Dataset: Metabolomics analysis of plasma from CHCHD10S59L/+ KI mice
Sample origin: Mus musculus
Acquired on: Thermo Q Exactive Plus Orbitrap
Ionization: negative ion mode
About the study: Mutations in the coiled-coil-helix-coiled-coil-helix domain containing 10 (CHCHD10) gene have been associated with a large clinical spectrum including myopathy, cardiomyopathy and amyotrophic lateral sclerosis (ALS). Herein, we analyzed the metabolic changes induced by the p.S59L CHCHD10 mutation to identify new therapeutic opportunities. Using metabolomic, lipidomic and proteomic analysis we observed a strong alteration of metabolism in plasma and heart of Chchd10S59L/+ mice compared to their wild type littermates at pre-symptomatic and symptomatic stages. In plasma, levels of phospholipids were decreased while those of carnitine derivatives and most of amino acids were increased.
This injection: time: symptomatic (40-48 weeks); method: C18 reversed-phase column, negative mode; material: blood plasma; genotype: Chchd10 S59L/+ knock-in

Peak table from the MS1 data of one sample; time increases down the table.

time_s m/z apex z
766 355.206 2.3e5 1
766 554.306 1.7e5 -
767 553.303 4.6e5 -
767 305.189 3.9e5 1
767 575.285 1.5e5 -
767 373.177 1.9e5 -
767 501.207 1.5e5 -
768 437.292 7.0e5 1
768 595.249 1.4e5 -
768 512.300 6.5e5 1
768 459.274 5.2e5 1
768 527.261 1.9e5 1
769 385.260 6.2e5 1
769 281.143 4.2e5 -
770 407.242 1.6e5 1
770 474.263 1.4e5 1
770 471.333 1.5e5 -
770 304.915 5.3e5 -
770 582.882 5.4e5 -
770 433.219 4.1e5 1
770 194.924 2.3e5 -
770 299.920 1.8e5 -
771 498.264 3.2e5 1
771 114.989 1.8e5 -
771 718.857 1.8e5 -
772 176.960 2.1e5 -
772 296.232 1.9e5 -
772 368.890 1.5e5 -
772 372.902 3.2e5 -
772 379.922 1.7e5 -
772 380.109 4.0e5 1
772 397.113 2.3e5 1
772 523.305 2.0e5 -
772 455.318 5.3e5 1
772 501.323 1.8e5 1
773 538.316 4.2e5 -
773 283.228 3.4e5 -
773 314.234 2.2e5 -
773 373.133 1.4e5 -
774 387.182 7.3e5 1
774 533.091 1.8e5 -
774 465.104 1.6e5 -
774 299.096 3.9e5 1
774 329.129 1.5e5 -
774 285.244 5.6e5 1
775 429.301 4.1e5 1
775 476.311 1.4e5 -
775 271.228 5.4e5 1
775 378.242 4.0e5 1
775 497.290 1.9e5 1
775 209.094 1.5e5 -
775 475.307 4.0e5 -
776 269.213 5.7e5 1
776 321.244 3.0e5 1
776 654.304 1.8e5 1
776 337.200 1.5e5 -
776 238.932 2.7e5 -
776 450.263 2.4e5 -
776 114.989 1.8e5 -
776 345.244 1.7e5 -
777 114.933 6.2e5 -
777 396.892 4.4e5 -
777 650.869 3.1e5 -
777 146.997 2.3e5 -
777 644.852 1.9e5 -
777 399.276 4.8e5 1
778 306.920 2.9e5 -
778 279.164 2.3e5 -
778 540.332 2.1e5 -
778 293.213 1.7e5 -
779 562.316 6.1e5 1
779 146.960 6.3e5 -
779 385.260 3.3e5 1
779 557.164 1.5e5 -
780 421.189 8.1e5 1
780 520.911 6.6e5 -
780 576.865 2.5e5 -
780 588.899 4.4e5 -
780 355.197 3.0e5 1
780 489.176 3.0e5 -
780 336.856 1.5e5 -
780 311.935 1.5e5 -
780 712.840 1.4e5 -
780 656.886 2.2e5 -
780 269.086 1.5e5 -
780 146.960 5.7e5 -
780 115.932 1.6e5 -
781 321.148 5.8e5 -
781 114.989 2.0e5 -
781 440.890 3.6e5 -
781 100.925 3.2e5 -
781 362.942 2.9e5 -
782 209.085 2.9e5 -
782 342.873 2.1e5 -
783 476.279 5.1e5 1
783 343.228 3.5e5 1
783 97.930 1.7e5 -
784 524.279 8.8e5 1
784 514.894 8.6e5 -
784 674.291 3.0e5 -
